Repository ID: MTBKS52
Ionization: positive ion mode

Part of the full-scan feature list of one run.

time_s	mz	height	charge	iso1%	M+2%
181	146.062	2.7e1	-	-	-
181	201.016	1.2e1	-	-	-
182	186.958	2.1e1	-	-	-
182	111.022	2.4e1	-	-	-
183	302.210	3.5e1	-	-	-
183	114.975	1.6e1	-	-	-
184	145.944	1.0e1	-	-	-
185	253.125	5.5e1	-	-	-
185	331.201	1.3e1	-	-	-
185	143.964	1.0e1	-	-	-
187	265.164	5.7e1	-	-	-
187	155.002	2.2e1	-	-	-
188	113.967	5.9e1	-	-	-
188	461.228	1.2e1	-	-	-
189	701.174	1.7e1	-	-	-
190	128.955	2.7e1	-	-	-
190	158.003	1.7e1	-	-	-
191	155.009	2.4e1	-	-	-
191	209.099	2.3e1	-	-	-
193	353.088	5.6e1	-	-	-
193	207.074	3.8e1	-	-	-
193	406.138	6.0e1	-	-	-
193	140.052	2.3e1	-	-	-
193	165.058	1.7e1	-	-	-
194	130.972	2.3e1	-	-	-
194	302.130	1.3e1	-	-	-
195	155.002	2.1e1	-	-	-
196	727.226	4.7e1	-	-	-
196	186.955	1.8e1	-	-	-
197	743.208	2.3e1	-	-	-
197	339.099	2.2e1	-	-	-
197	185.990	1.1e1	-	-	-
198	641.136	1.1e1	-	-	-
199	169.054	2.0e1	-	-	-
199	195.071	1.8e1	-	-	-
199	113.970	5.0e1	-	-	-
200	102.091	2.2e1	-	-	-
202	581.153	4.9e1	-	-	-
202	111.020	1.5e1	-	-	-
202	334.037	1.2e1	-	-	-
202	111.987	1.2e1	-	-	-
203	116.075	1.0e1	-	-	-
204	599.165	5.6e1	-	-	-
204	744.202	1.3e1	-	-	-
204	110.021	1.2e1	-	-	-
204	100.510	9.9e0	-	-	-
205	158.965	5.7e1	-	-	-
205	147.048	2.9e1	-	-	-
206	155.008	1.8e1	-	-	-
206	115.969	1.4e1	-	-	-
206	259.116	4.8e1	-	-	-
207	128.953	2.5e1	-	-	-
208	693.088	4.6e1	-	-	-
208	128.956	3.3e1	-	-	-
209	130.969	3.8e1	-	-	-
211	391.192	1.7e1	-	-	-
212	186.968	1.9e1	-	-	-
213	342.181	3.5e1	-	-	-
213	116.074	1.0e1	-	-	-
214	743.201	3.5e1	-	-	-
214	530.267	1.0e1	-	-	-
215	245.193	2.9e1	-	-	-
215	155.011	2.0e1	-	-	-
216	1193.287	1.1e1	-	-	-
216	1742.446	5.6e1	-	-	-
216	614.146	4.7e1	-	-	-
216	597.155	3.1e1	-	-	-
216	724.068	2.6e1	-	-	-
216	603.149	2.6e1	-	-	-
216	612.128	1.9e1	-	-	-
216	598.166	1.4e1	-	-	-
217	130.162	2.5e1	-	-	-
218	437.182	3.8e1	-	-	-
218	102.094	2.5e1	-	-	-
219	185.987	1.2e1	-	-	-
220	116.071	1.0e1	-	-	-
220	565.156	2.4e1	-	-	-
221	263.145	3.6e1	-	-	-
222	128.953	2.9e1	-	-	-
222	155.008	2.1e1	-	-	-
223	130.974	3.1e1	-	-	-
223	111.022	2.8e1	-	-	-
223	110.021	1.2e1	-	-	-
223	158.005	1.8e1	-	-	-
224	130.969	3.1e1	-	-	-
224	457.115	1.7e1	-	-	-
225	391.193	1.1e1	-	-	-
226	339.062	1.3e1	-	-	-
227	681.081	5.5e1	-	-	-
227	1795.379	6.1e1	1	65	-
227	581.720	5.2e1	-	-	-
227	619.112	2.2e1	-	-	-
227	587.532	1.2e1	-	-	-
228	609.626	2.1e1	-	-	-
228	1212.222	1.3e1	-	-	-
228	924.137	1.1e1	1	82	-
229	603.133	4.8e1	-	-	-
229	609.116	4.4e1	-	-	-
229	338.554	3.3e1	-	-	-
229	380.220	1.2e1	-	-	-
